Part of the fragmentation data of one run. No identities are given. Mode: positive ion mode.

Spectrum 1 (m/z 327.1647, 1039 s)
strong (>30%): 186.2413 199.0196 231.0119
medium (5-30%): 131.0269 191.1082 230.0488 246.0124 295.0588 313.0653
weak (<5%): 158.9259 164.1156 213.0223 229.0826 286.0530 296.1069 314.0956

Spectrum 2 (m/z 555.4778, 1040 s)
strong (>30%): 327.1198 371.1476 521.3875 538.5038
medium (5-30%): 234.2417 283.2292 298.0847 311.2607 312.3676 326.8346 409.1467 461.7719 487.2032 509.2622 510.3256 511.3609 512.1782 515.1610 528.5542 533.5220 537.4363 539.4016

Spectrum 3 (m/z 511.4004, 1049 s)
strong (>30%): 283.1788 284.1525 327.1251 493.3444 495.4092
medium (5-30%): 202.0981 218.0217 228.2133 256.2471 265.2636 312.1675 350.0872 361.2371 387.8620 422.1019 465.2454 467.2051 479.2386 492.4231 493.1269 494.7516 494.9914

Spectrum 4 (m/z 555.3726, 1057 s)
strong (>30%): 371.0777 463.4607 511.0609 513.2205 521.3961 536.2290 536.4740 537.3259 553.4886
medium (5-30%): 221.1203 297.0335 298.0684 314.9907 327.1055 355.1468 388.7180 457.9662 509.3194 511.2968 512.3611 534.7124 539.2083

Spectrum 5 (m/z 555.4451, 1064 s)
strong (>30%): 327.1334 371.1011 489.7094 511.1837 513.2375 531.5189 535.2665 536.4613 537.4362 539.2810 551.0487
medium (5-30%): 313.0219 361.1587 406.1798 449.2668 465.2744 471.1641 521.3120 534.7545 535.8191 537.1383 537.8146

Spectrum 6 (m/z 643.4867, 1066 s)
strong (>30%): 196.0711 283.3000 309.2342 337.1958 363.3450 440.1646 473.1165 512.2094 537.2158 587.4594 597.2053 599.4626 602.0851 602.5409 620.6172 621.1454 623.4830 624.3038 625.2881 626.2863 627.4128 633.1930

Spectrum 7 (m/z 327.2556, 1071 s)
strong (>30%): 186.2150 199.0325 230.0329 231.0074
medium (5-30%): 131.0402 159.0637 187.0607 204.8967 232.0687 245.9451 252.1249 255.0595 271.0534 275.1469 286.1319 287.1097 293.1676 295.0337 296.0856 309.0749 310.2609 313.1178

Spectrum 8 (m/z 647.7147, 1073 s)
strong (>30%): 385.1993 441.2809 591.3167
medium (5-30%): 235.0219 291.0605 329.1777 347.1634 386.1665 442.2991 535.2988 592.3459
weak (<5%): 189.2051 198.9741 273.1358 348.1115 367.1651 423.1148 443.3611 479.2429 593.2887 638.2626 645.2493

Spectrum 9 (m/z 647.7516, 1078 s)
strong (>30%): 441.2860 591.3489
medium (5-30%): 234.9915 291.0699 329.1885 347.1291 385.2429 386.2055 442.2892 480.2218 535.2870 592.3048 593.3499
weak (<5%): 273.0820 292.0345 311.1057 330.2557 367.1062 403.1845 443.2725 488.1538 629.4614

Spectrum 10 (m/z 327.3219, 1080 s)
strong (>30%): 186.1873 199.0912 231.0616 295.1238
medium (5-30%): 131.1018 155.0680 159.1117 187.1749 191.0557 217.0491 228.9798 229.9969 230.1162 239.1902 245.9757 266.0989 267.0002 291.0869 292.0328 293.0231 307.1479 308.1808

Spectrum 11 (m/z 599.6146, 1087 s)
strong (>30%): 222.1781 236.0219 272.9659 403.3659 410.6511 445.8031 517.6785 521.2095 523.2745 528.4604 535.7095 537.4641 540.4905 544.6505 556.0221 558.1472 576.5873 577.3668 577.9326 583.0906 591.6764 597.1200

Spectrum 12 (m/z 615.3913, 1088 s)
strong (>30%): 597.3671 598.5187
medium (5-30%): 196.8977 337.2100 374.3351 377.2725 414.5014 481.3650 491.4805 503.3566 505.3471 506.4085 523.4745 531.2812 541.4681 542.2517 559.3918 569.1062 596.5452 597.5771 598.2768 599.3751

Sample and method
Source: Fungi
MS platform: amaZon X
Preparation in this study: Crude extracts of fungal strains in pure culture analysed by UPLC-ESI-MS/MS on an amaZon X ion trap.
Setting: root endosphere isolate
Method: UPLC-ESI-MS/MS, amaZon X
Material: crude extract of pure fungal culture
Dataset: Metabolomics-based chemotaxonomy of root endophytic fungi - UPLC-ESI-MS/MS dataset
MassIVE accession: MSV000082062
